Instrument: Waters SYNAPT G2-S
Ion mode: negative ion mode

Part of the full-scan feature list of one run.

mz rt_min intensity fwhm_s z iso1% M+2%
155.108 3.01 1.6e3 4 - - -
427.198 3.01 1.3e3 4 1 27 -
206.082 3.01 9.4e2 4 - - -
364.180 3.01 6.3e2 11 - - -
301.058 3.01 5.3e2 10 - - -
319.212 3.01 5.3e2 3 - - -
241.108 3.01 3.5e2 6 - - -
977.201 3.01 3.2e2 4 - - -
268.038 3.03 1.5e3 4 - - -
174.956 3.03 5.1e2 4 - - -
331.140 3.03 5.0e2 5 - - -
125.025 3.03 2.2e2 6 - - -
405.176 3.03 2.1e2 19 - - -
303.109 3.05 2.0e3 4 - - -
187.097 3.05 3.7e2 8 - - -
296.009 3.05 3.6e2 14 - - -
269.149 3.05 3.6e2 6 - - -
289.078 3.05 1.6e2 10 - - -
595.169 3.07 2.0e3 4 - - -
287.150 3.07 8.8e2 7 - - -
387.106 3.07 6.3e2 4 - - -
191.019 3.07 5.6e2 21 - - -
215.129 3.07 4.9e2 6 - - -
295.130 3.07 4.8e2 8 - - -
333.155 3.07 3.0e2 7 - - -
705.206 3.07 3.0e2 6 - - -
417.170 3.07 2.7e2 17 - - -
272.022 3.08 1.6e3 6 - - -
475.089 3.08 1.5e3 4 - - -
397.151 3.08 1.3e3 6 - - -
429.155 3.08 1.2e3 4 - - -
258.134 3.08 1.2e3 3 - - -
129.092 3.08 7.5e2 9 - - -
403.162 3.08 6.0e2 5 - - -
169.123 3.08 4.8e2 3 - - -
346.132 3.08 4.8e2 7 - - -
536.129 3.08 4.5e2 7 - - -
545.059 3.08 3.6e2 3 - - -
318.137 3.08 3.6e2 4 - - -
262.011 3.08 2.9e2 5 - - -
